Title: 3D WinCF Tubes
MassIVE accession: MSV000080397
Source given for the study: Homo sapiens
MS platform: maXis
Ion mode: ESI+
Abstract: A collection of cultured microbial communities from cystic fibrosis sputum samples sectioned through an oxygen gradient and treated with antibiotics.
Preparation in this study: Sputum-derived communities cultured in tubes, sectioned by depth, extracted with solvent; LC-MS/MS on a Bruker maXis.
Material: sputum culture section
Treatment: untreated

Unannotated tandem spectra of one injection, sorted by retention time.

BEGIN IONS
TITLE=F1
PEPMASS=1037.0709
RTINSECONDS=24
100.073 13
101.055 15
112.890 8
114.886 5
116.066 50
117.067 14
118.082 100
119.093 6
159.068 6
484.808 6
538.683 6
752.599 6
792.649 6
803.735 7
810.042 6
820.648 4
922.013 45
923.011 8
924.012 5
END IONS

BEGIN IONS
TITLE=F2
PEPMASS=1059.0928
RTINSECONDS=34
91.050 3
102.082 3
114.888 2
116.886 3
121.061 89
122.063 8
138.088 100
139.091 18
170.051 3
277.079 3
834.455 3
922.010 31
923.013 9
924.012 5
925.018 2
END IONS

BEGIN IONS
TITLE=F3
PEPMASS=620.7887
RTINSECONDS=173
71.031 15
97.027 15
112.050 13
126.050 31
129.100 13
136.060 17
138.053 35
152.052 36
157.064 19
160.911 17
165.099 15
168.063 27
175.119 14
186.075 68
187.083 21
200.103 13
204.083 100
205.082 17
216.095 25
217.117 22
245.109 14
291.141 13
294.135 14
302.154 13
333.156 15
366.145 14
379.167 15
408.190 14
412.043 19
415.218 70
416.220 14
417.219 14
456.203 15
524.113 14
534.113 13
545.724 13
END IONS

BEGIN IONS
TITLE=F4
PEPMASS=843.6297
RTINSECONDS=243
158.017 13
176.063 18
178.128 16
263.095 14
263.140 15
413.261 14
415.256 17
457.159 15
483.068 24
490.234 14
526.299 13
526.688 15
540.180 13
552.908 13
553.956 17
556.251 18
565.989 16
585.409 18
592.176 14
637.656 15
658.866 15
659.162 14
676.515 18
677.958 13
679.750 16
682.375 14
706.179 17
707.648 18
711.991 18
714.274 15
741.251 15
753.113 15
783.237 16
791.822 16
803.353 15
843.631 100
END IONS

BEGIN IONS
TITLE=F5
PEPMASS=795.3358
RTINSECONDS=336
86.051 9
151.957 10
162.048 7
164.920 6
167.037 8
205.088 6
244.226 6
255.817 6
280.914 7
295.088 6
295.228 9
298.990 8
330.133 9
335.067 8
367.178 7
371.192 6
374.231 7
386.091 6
398.822 6
405.207 6
409.163 100
410.166 28
410.969 7
411.170 25
423.986 6
428.295 6
449.183 6
469.187 9
495.401 6
499.196 9
506.873 8
525.174 6
561.038 7
602.329 6
667.666 6
692.072 6
END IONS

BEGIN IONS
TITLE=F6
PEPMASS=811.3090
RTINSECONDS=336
120.095 13
135.005 10
160.090 10
162.056 9
184.068 20
197.156 10
201.088 14
203.106 9
229.258 10
251.092 9
280.161 12
281.151 9
339.290 10
365.162 9
381.201 10
386.001 10
409.073 10
409.160 19
410.163 19
416.050 9
425.133 100
426.141 38
427.142 21
427.226 9
428.217 10
454.121 11
526.222 10
552.091 9
557.053 9
572.942 14
574.928 9
590.876 11
591.891 8
632.851 10
634.247 10
665.280 9
END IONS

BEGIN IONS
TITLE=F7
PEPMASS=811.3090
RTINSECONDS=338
134.991 3
162.048 3
229.060 3
230.141 3
331.091 3
333.040 3
336.312 4
370.040 3
405.411 3
409.167 8
410.159 3
425.137 100
425.197 4
426.064 3
426.139 28
427.138 14
427.198 3
427.242 3
428.136 4
429.143 3
463.206 3
479.336 3
512.113 3
553.273 3
561.316 4
579.341 3
609.880 3
620.857 3
626.004 3
643.567 3
677.135 3
677.306 4
684.058 3
691.440 3
771.355 3
773.443 3
END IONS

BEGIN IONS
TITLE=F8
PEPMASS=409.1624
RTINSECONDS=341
84.954 4
86.053 5
106.069 5
109.095 9
114.062 5
121.101 4
123.111 8
133.097 5
134.996 6
135.114 5
143.044 4
145.048 5
150.119 5
166.199 4
180.168 4
184.131 5
193.030 4
216.174 6
218.184 4
220.176 5
239.082 5
240.179 6
256.093 4
258.948 4
262.160 4
271.119 4
274.027 5
280.971 4
291.113 4
293.104 4
299.080 6
337.265 4
364.295 6
367.738 5
373.194 4
409.163 100
END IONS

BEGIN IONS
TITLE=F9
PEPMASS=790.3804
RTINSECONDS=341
94.920 18
101.067 20
105.064 17
121.062 16
129.051 28
135.003 19
145.098 28
147.065 17
171.974 18
177.042 18
184.071 32
187.110 18
201.088 15
261.157 21
267.121 31
268.126 20
282.277 17
291.184 22
364.896 16
385.310 20
387.181 40
388.174 33
409.164 100
509.772 17
527.148 18
580.197 18
605.568 16
606.674 19
608.315 16
656.343 16
657.372 16
659.994 18
667.882 16
708.193 15
769.258 16
787.431 16
END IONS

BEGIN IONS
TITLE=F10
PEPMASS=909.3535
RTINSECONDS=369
87.037 6
119.078 6
119.093 6
174.974 5
177.116 6
184.072 6
187.102 7
233.137 6
292.108 5
358.206 6
432.241 5
435.840 8
437.194 100
438.198 24
439.191 8
440.270 6
453.160 6
471.124 6
471.180 7
489.987 5
491.135 27
492.138 11
492.256 6
493.128 7
493.347 12
494.346 7
495.154 15
496.153 5
499.164 19
509.126 6
600.223 5
625.273 6
693.045 6
698.446 6
722.500 8
893.465 5
END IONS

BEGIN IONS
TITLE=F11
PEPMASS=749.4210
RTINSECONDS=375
120.084 10
128.999 6
135.075 15
143.073 8
184.071 6
195.004 6
225.975 6
228.934 6
254.318 6
284.886 6
287.994 6
289.701 8
312.026 7
333.882 7
334.230 7
334.308 8
335.216 29
338.152 6
357.213 7
377.206 7
395.253 7
437.193 100
437.246 13
438.197 29
439.195 7
454.244 7
482.977 7
484.157 6
548.062 7
591.364 6
603.266 7
605.543 6
624.145 7
677.953 8
683.871 6
746.527 7
END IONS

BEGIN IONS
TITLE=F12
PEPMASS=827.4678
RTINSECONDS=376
104.105 10
135.003 10
136.072 7
184.070 52
215.990 8
264.279 8
306.193 9
310.938 8
332.224 7
340.283 8
350.788 10
369.245 8
393.102 10
395.333 8
399.239 9
413.132 12
413.350 11
414.339 11
421.248 10
425.067 10
437.194 100
437.289 10
438.197 27
448.281 9
500.133 9
504.910 9
516.301 11
534.268 9
589.996 9
598.427 8
647.385 13
687.635 8
695.418 7
751.335 14
768.271 8
770.394 9
END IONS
